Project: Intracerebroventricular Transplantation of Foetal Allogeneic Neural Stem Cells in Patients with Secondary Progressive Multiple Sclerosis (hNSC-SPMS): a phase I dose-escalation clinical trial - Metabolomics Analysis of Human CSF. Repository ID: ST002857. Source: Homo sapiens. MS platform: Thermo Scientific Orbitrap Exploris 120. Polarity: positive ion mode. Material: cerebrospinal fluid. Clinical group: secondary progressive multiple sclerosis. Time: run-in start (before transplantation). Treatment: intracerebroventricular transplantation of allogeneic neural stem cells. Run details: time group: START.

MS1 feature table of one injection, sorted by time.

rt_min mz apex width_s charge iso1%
2.91 294.9390 7.1e5 9 - -
2.91 420.8851 1.6e5 3 - -
2.91 499.9050 8.2e4 3 - -
2.91 703.8677 7.3e4 2 - -
2.91 872.8329 5.1e4 2 - -
2.91 284.9102 4.9e4 8 - -
2.91 863.1239 4.1e4 1 - -
2.91 358.2438 1.9e5 3 2 49
2.91 667.1769 6.0e4 7 - -
2.91 235.1321 4.2e4 1 - -
2.92 421.2538 3.1e5 2 1 21
2.92 683.5436 2.9e5 2 1 48
2.92 770.4374 7.9e4 2 - -
2.92 489.2413 4.4e4 1 - -
2.92 770.8514 2.6e5 4 - -
2.92 239.2370 1.6e5 2 1 18
2.92 906.8267 1.3e5 3 1 12
2.92 488.8727 1.2e5 9 - -
2.92 556.8603 1.0e5 3 - -
2.92 523.3828 6.1e4 1 2 51
2.92 635.8802 5.0e4 2 - -
2.92 490.8696 4.8e4 8 - -
2.92 188.0004 4.6e4 2 - -
2.92 378.7570 4.6e4 2 2 48
2.92 668.8707 4.4e4 2 - -
2.93 234.1319 1.8e5 2 2 23
2.93 422.8823 5.6e4 4 - -
2.93 804.8451 5.5e4 2 - -
2.93 352.8976 1.4e5 9 - -
2.93 913.1010 4.6e4 1 - -
2.93 727.1226 2.4e5 1 1 68
2.93 819.2116 1.5e5 5 - -
2.93 447.0997 1.3e5 2 1 35
2.93 722.1863 5.6e4 3 - -
2.93 652.1254 5.5e4 1 1 56
2.93 651.1254 5.0e4 2 - -
2.94 785.1467 5.0e5 1 1 64
2.94 669.1560 3.8e5 1 1 60
2.94 355.2820 2.4e5 1 1 28
2.94 480.1573 2.0e5 15 1 40
2.94 248.0589 1.7e5 2 - -
2.94 635.1298 1.6e5 3 - -
2.94 636.1307 1.1e5 2 1 54
2.94 717.2301 6.4e4 2 - -
2.94 373.0807 5.9e4 1 - -
2.94 225.0429 4.6e4 2 - -
2.94 842.1804 4.2e4 4 1 50
2.94 355.0699 5.0e5 2 - -
2.94 582.2077 2.2e5 5 1 43
2.94 732.2248 2.2e5 1 1 55
2.94 731.1311 1.6e5 1 1 60
2.94 725.1227 1.2e5 1 1 45
2.94 780.1914 6.1e4 1 - -
2.94 412.0935 5.9e4 8 - -
2.94 839.1766 4.9e4 3 - -
2.94 300.0613 4.7e4 2 - -
2.94 630.1746 3.9e4 2 - -
2.94 799.1832 3.9e4 3 - -
2.94 787.0896 3.8e4 2 - -
2.95 877.1888 5.6e5 3 1 75
2.95 223.0636 4.8e5 5 - -
2.95 465.1271 1.6e5 10 1 28
2.95 917.1530 1.6e5 5 1 88
2.95 308.0256 1.1e5 2 - -
2.95 147.9837 9.4e4 19 - -
2.95 594.1590 7.7e4 4 - -
2.95 261.1309 7.1e4 22 - -
2.95 225.0605 5.2e4 4 - -
2.95 382.0445 4.8e4 4 - -
2.95 75.0998 3.9e4 8 - -
2.95 124.0870 6.3e5 1 - -
2.95 87.0918 4.9e5 1 - -
2.95 876.2673 2.4e5 3 1 76
2.95 101.0711 1.8e5 2 - -
2.95 912.1974 1.5e5 5 - -
2.95 874.1791 1.4e5 6 1 51
2.95 923.1942 1.4e5 2 1 69
2.95 100.0759 8.1e4 1 - -
2.95 88.0758 7.8e4 7 - -
2.95 165.1134 6.4e4 1 - -
2.95 598.1486 6.1e4 2 - -
2.95 101.1075 6.0e4 2 - -
2.95 359.0287 5.7e4 2 - -
2.95 125.0710 5.7e4 4 - -
2.95 127.0867 5.6e4 7 - -
2.95 820.2116 5.6e4 6 - -
2.95 864.2667 5.3e4 2 1 77
2.95 603.1034 5.0e4 2 - -
2.95 581.1139 4.9e4 6 - -
2.96 878.2848 3.7e5 3 1 80
2.96 872.1815 2.7e5 6 - -
2.96 170.0964 8.6e4 19 - -
2.96 584.2044 6.0e4 5 - -
2.96 171.1492 5.6e4 21 - -
2.96 840.1818 5.5e4 3 1 81
2.96 595.1558 5.2e4 4 - -
2.96 105.9538 4.7e4 7 - -
2.96 141.1023 6.8e4 6 - -
2.96 915.1964 5.5e4 6 1 53
2.96 901.2622 4.2e4 3 - -
2.96 110.5218 3.9e4 4 - -
2.97 840.1577 1.0e5 2 1 78
2.97 158.0964 8.1e4 7 - -
2.97 141.9586 4.0e4 7 - -
2.97 376.3186 4.0e4 3 - -
2.97 871.1808 3.6e5 6 - -
2.97 633.4551 4.7e4 2 - -
2.97 619.0985 6.6e5 2 1 47
2.97 614.1430 2.9e5 2 1 50
2.97 913.1977 1.0e5 5 1 84
2.97 597.1169 7.5e4 2 1 60
2.97 876.1769 3.9e4 3 - -
2.98 124.0870 3.7e5 1 - -
2.98 83.0605 3.2e5 1 - -
2.98 873.1793 2.3e5 6 - -
2.98 687.1665 1.4e5 1 - -
2.98 589.4289 1.2e5 3 1 31
2.98 584.4737 7.2e4 2 1 37
2.98 482.1539 5.2e4 5 - -
2.98 688.1675 1.0e5 1 1 64
2.98 103.9555 9.1e4 5 - -
2.98 105.0425 6.3e4 12 - -
2.98 116.1435 5.3e4 5 - -
2.99 80.0495 6.7e5 7 - -
2.99 329.1595 4.9e4 13 - -
2.99 429.0888 3.6e5 2 1 29
2.99 545.4027 2.0e5 4 1 29
2.99 540.4474 1.2e5 4 1 29
2.99 123.9645 9.6e4 7 - -
2.99 184.9855 6.4e4 7 - -
2.99 357.0493 5.9e4 2 - -
3.00 447.0995 2.6e5 2 1 29
3.00 794.2068 1.6e5 2 - -
3.00 89.5068 1.3e5 3 - -
3.00 776.2327 1.3e5 3 1 67
3.00 796.2050 9.3e4 4 1 52
3.00 671.1541 7.8e4 2 1 46
3.00 166.0975 4.9e4 6 - -
3.00 745.1543 4.8e4 2 - -
3.00 179.0927 4.1e4 6 - -
3.00 403.2327 3.8e5 25 - -
3.00 799.1623 3.1e5 3 1 66
3.00 496.4210 1.6e5 3 1 22
3.00 725.1227 1.5e5 1 1 58
3.00 731.1308 1.4e5 2 1 60
3.00 121.9663 1.4e5 7 - -
3.00 627.1194 1.1e5 3 1 40
3.00 732.2249 1.0e5 2 1 72
3.00 670.1565 9.2e4 2 - -
3.00 88.1122 7.0e4 22 - -
3.00 100.1123 6.7e4 7 - -
3.00 799.1193 4.7e4 1 - -
3.00 489.1064 4.2e4 7 - -
3.00 730.2092 4.0e4 2 - -
3.01 501.3765 4.5e5 4 1 32
3.01 247.1666 3.3e5 7 1 13
3.01 781.1882 2.5e5 4 1 69
3.01 174.1277 1.3e5 22 - -
3.01 635.1486 1.1e5 6 1 39
3.01 256.2635 1.0e5 1 - -
3.01 112.0181 7.2e4 7 - -
3.01 135.0029 1.2e5 6 - -
3.02 182.9851 1.2e5 8 - -
3.02 744.8523 9.5e4 7 - -
3.02 150.1277 4.6e4 22 - -
3.02 880.8271 4.3e4 3 - -
3.02 427.2206 3.9e4 22 - -
3.02 124.0870 4.2e5 1 - -
3.02 619.0986 3.7e5 2 1 46
3.02 540.8897 3.2e5 7 1 9
3.02 608.8772 2.8e5 7 1 11
3.02 83.0604 2.6e5 1 - -
3.02 472.9021 2.5e5 7 - -
3.02 98.5122 2.1e5 19 - -
3.02 452.3948 1.4e5 2 1 25
3.02 89.5068 1.3e5 15 - -
3.02 488.1091 1.3e5 8 - -
3.02 130.1591 1.3e5 22 - -
3.02 338.3418 1.1e5 3 1 24
3.02 575.1057 1.0e5 5 1 51
3.02 101.0711 8.4e4 1 - -
3.02 217.1046 7.0e4 7 - -
3.02 474.9400 5.6e4 6 - -
3.02 242.9255 5.0e4 4 - -
3.02 567.8920 4.9e4 4 1 39
3.02 408.3684 1.9e5 2 1 23
3.03 111.0204 1.4e5 20 - -
3.03 677.4816 5.6e4 1 - -
3.03 245.2264 4.8e4 1 - -
3.03 797.1829 2.3e5 2 1 63
3.04 369.2976 6.3e5 2 1 20
3.04 455.3345 1.7e5 1 1 26
3.04 87.0918 1.1e5 1 - -
3.04 775.1568 1.0e5 2 - -
3.04 695.0969 1.0e5 3 1 51
3.04 792.2275 7.0e4 2 1 65
3.04 777.1550 5.1e4 2 - -
3.04 163.0978 9.9e4 6 - -
3.04 364.3422 8.5e4 1 - -
3.04 383.2041 5.0e4 16 - -
3.05 633.4551 1.1e5 1 1 26
3.05 325.2713 6.0e4 5 - -
3.05 475.0036 9.0e4 2 1 35
3.05 929.0617 5.0e4 2 1 76
3.05 491.0350 3.8e4 1 - -
3.06 114.0735 6.0e5 2 1 6
3.06 523.0976 5.7e5 2 1 41
3.06 725.0994 4.6e5 2 1 56
3.06 124.0871 3.7e5 1 - -
3.06 83.0605 3.0e5 2 - -
3.06 639.1017 1.7e5 2 1 51
3.06 579.1059 1.5e5 2 1 47
3.06 613.1478 1.4e5 2 - -
3.06 546.1138 9.9e4 2 1 39
3.06 563.0746 9.0e4 2 1 49
3.06 618.1535 8.7e4 2 1 60
3.06 567.0611 7.3e4 2 1 45
3.06 793.0864 6.0e4 1 1 60
3.06 507.0661 5.3e4 1 - -
3.06 375.0635 5.0e4 2 2 39
3.06 711.1281 4.0e5 1 1 55
3.06 845.1133 2.8e5 3 1 60
3.06 840.1579 1.7e5 3 1 73
3.06 861.0739 1.4e5 2 1 50
3.06 706.1725 1.4e5 1 - -
3.06 589.4290 1.3e5 1 1 36
3.06 729.1228 3.9e4 1 1 74
3.06 764.1599 1.5e5 2 1 57
3.06 573.1473 1.0e5 2 1 38
3.06 769.1151 7.9e4 2 1 60
3.06 568.1918 4.7e4 2 1 57
3.07 685.1873 1.2e5 4 1 53
3.07 672.2218 6.6e4 1 1 41
3.07 644.1901 6.7e5 1 1 50
3.07 671.2210 4.9e4 2 - -
3.08 775.1568 1.4e5 2 1 64
3.08 545.4027 1.3e5 1 - -
3.08 871.1804 3.9e4 3 1 71
3.08 905.0800 7.0e4 2 1 65
3.08 141.1023 5.4e4 13 - -
3.08 540.4474 4.6e4 1 - -
3.09 727.1437 8.5e4 3 1 64
3.09 790.2487 4.7e4 6 1 65
3.09 690.1415 4.5e4 3 1 49
3.10 614.1431 2.7e5 2 1 46
3.10 745.1545 2.5e5 3 1 75
3.10 695.0967 1.8e5 2 1 47
3.10 501.3765 1.5e5 2 1 27
3.10 835.1238 1.4e5 3 1 67
3.10 762.1808 7.7e4 4 1 68
3.10 700.3142 3.8e4 1 - -
3.10 659.2877 3.8e4 1 - -
3.10 110.5218 3.8e4 2 - -
3.10 799.1624 5.1e5 3 1 68
3.10 794.2070 2.1e5 3 - -
3.10 795.2058 2.0e5 4 1 78
3.11 124.0871 3.7e5 1 - -
3.11 83.0605 2.7e5 1 - -
3.11 387.1326 2.1e5 2 1 22
3.11 87.0918 1.8e5 1 - -
3.11 101.0712 9.7e4 1 - -
3.11 369.1220 7.7e4 2 - -
3.11 153.1135 5.0e4 1 - -
3.11 743.1751 4.4e4 3 1 75
3.11 457.3502 2.1e5 2 1 29
3.11 597.1168 1.0e5 2 1 45
3.11 778.2120 8.8e4 3 1 76
3.12 783.1673 3.7e5 3 1 60
3.12 503.1224 2.4e5 1 1 20
3.12 515.1024 1.8e5 2 1 37
3.12 237.0802 1.3e5 1 - -
3.12 498.1665 1.1e5 1 - -
3.12 522.2046 8.3e4 1 - -
3.12 567.1159 7.4e4 2 1 39
3.12 906.8264 6.2e4 5 - -
3.12 449.1144 5.3e4 2 - -
3.12 474.9401 4.9e4 11 - -
3.12 484.1049 4.4e4 1 - -
3.12 845.1134 6.9e5 2 1 71
3.12 840.1580 2.8e5 2 - -
3.12 841.1582 2.4e5 2 1 72
3.12 413.3239 2.2e5 2 1 26
3.12 376.3186 7.0e4 1 - -
3.12 110.5218 5.5e4 2 - -
3.12 868.1893 4.9e4 1 1 74
3.12 226.1801 4.7e4 2 - -
3.12 805.1209 3.8e4 2 1 50
3.13 429.0888 2.7e5 2 1 33
3.13 69.0446 1.2e5 5 - -
3.13 408.3085 1.1e5 1 1 32
3.13 677.1766 4.7e4 1 - -
3.13 567.8922 4.4e4 11 1 46
3.13 447.0997 5.2e5 1 1 31
3.13 469.0813 1.3e5 2 1 40
3.13 723.3609 1.1e5 4 - -
3.13 488.8727 1.1e5 11 - -
3.13 537.0693 1.0e5 1 1 27
3.13 692.8352 6.4e4 11 - -
3.13 576.1060 4.0e4 7 - -
3.13 880.8270 3.9e4 5 - -
3.13 406.9527 3.9e4 6 - -
3.14 113.0711 5.4e5 1 - -
3.14 124.0871 4.1e5 1 - -
3.14 83.0605 3.5e5 1 - -
3.14 87.0918 1.7e5 1 - -
3.14 352.8976 1.1e5 12 - -
3.14 101.0711 7.9e4 1 - -
3.14 523.3217 6.3e4 2 1 29
3.14 165.1135 4.2e4 2 - -
3.14 369.2976 2.1e5 2 1 28
3.14 270.9777 1.1e5 12 - -
3.15 724.3625 5.6e4 4 - -
3.15 871.2030 4.4e4 4 1 75
3.15 859.1648 3.4e5 1 1 71
3.15 709.1486 2.9e5 2 1 61
3.15 854.2091 7.1e4 1 - -
3.15 787.0896 5.8e4 1 1 70
3.16 702.2142 2.1e5 3 - -
3.16 696.0970 5.4e4 3 - -
3.16 704.1930 4.4e4 2 1 64
3.16 703.4551 8.0e4 4 1 46
3.16 581.1148 4.5e4 2 1 46
3.17 707.1695 4.6e5 11 1 61
3.17 905.0801 4.4e4 1 1 77
3.17 671.2210 4.1e4 2 1 51
3.17 628.1199 3.7e4 7 1 60
3.17 557.1526 1.1e5 3 1 47
3.18 763.0839 1.0e5 1 1 45
3.18 717.0789 4.8e4 2 - -
3.18 614.1431 4.3e5 2 1 50
3.18 552.1972 2.5e5 2 1 41
3.18 597.1166 1.4e5 1 1 42
3.18 670.4684 6.1e4 3 1 43
3.18 698.4998 4.2e4 4 1 63
3.19 218.9197 8.0e4 12 - -
3.19 408.3086 5.2e4 2 - -
3.19 675.4235 1.7e5 2 1 49
3.19 767.1367 3.9e4 3 - -
3.20 294.9390 6.3e5 12 1 5
3.20 566.8889 4.7e5 11 - -
3.20 571.1681 3.6e5 1 1 41
3.20 540.8897 3.0e5 11 - -
3.20 702.8640 2.9e5 11 - -
3.20 770.8513 1.7e5 5 1 17
3.20 838.8387 1.6e5 6 - -
3.20 431.9173 1.0e5 12 - -
3.20 575.1057 8.7e4 7 - -
3.20 906.8264 8.1e4 5 - -
3.20 627.1193 6.9e4 8 - -
3.20 110.5218 4.4e4 1 - -
3.20 636.1486 4.7e4 11 - -
3.20 472.9021 2.5e5 11 - -
3.20 676.8647 8.8e4 5 - -
3.20 776.2329 7.2e4 6 - -
3.20 422.8822 5.0e4 12 - -
3.21 85.0762 5.4e5 2 - -
3.21 124.0870 3.5e5 1 1 6
3.21 781.1882 3.0e5 4 1 70
3.21 99.0555 2.9e5 3 - -
3.21 83.0605 2.6e5 1 - -
3.21 128.1184 1.5e5 2 - -
3.21 123.0792 1.3e5 2 - -
3.21 87.0918 1.1e5 2 - -
3.21 140.0819 9.4e4 2 - -
3.21 163.0978 8.7e4 2 - -
3.21 110.0714 8.4e4 2 - -
3.21 649.1457 7.4e4 2 1 48
3.21 101.0712 7.4e4 2 - -
3.21 111.0918 7.2e4 2 - -
3.21 97.0763 6.4e4 2 - -
3.21 112.0871 5.0e4 2 - -
3.21 153.1135 4.7e4 1 - -
3.21 764.1596 4.1e4 2 - -
3.22 556.8602 8.6e4 11 - -
3.22 777.2331 4.3e4 6 - -
3.22 634.8764 2.7e5 11 - -
3.22 420.8851 1.4e5 11 - -
3.22 363.9298 8.0e4 12 - -
3.22 783.1669 6.9e4 2 1 73
3.22 760.8224 4.4e4 5 - -
3.22 490.8695 4.0e4 11 - -
3.23 635.0725 2.7e5 1 1 48
3.23 608.8773 2.6e5 11 - -
3.23 912.1976 1.3e5 3 - -
3.23 744.8524 9.8e4 5 - -
3.23 597.1167 8.0e4 3 1 46
3.23 642.1749 7.4e4 2 1 54
3.23 579.1059 5.5e4 4 - -
3.23 687.0858 4.0e4 2 1 49
3.23 110.5219 4.0e4 3 - -
3.24 840.1571 4.5e4 2 1 81
3.24 917.1531 1.4e5 3 1 77
3.24 913.1982 1.1e5 3 1 89
3.24 521.2036 2.2e5 1 1 32
3.24 845.1130 9.9e4 2 1 64
3.25 859.1646 2.2e5 2 1 75
3.25 709.1485 7.5e4 2 1 65
3.25 857.1843 5.5e4 4 1 77
3.25 854.2091 4.0e4 2 - -
3.25 248.1476 6.8e4 2 2 21
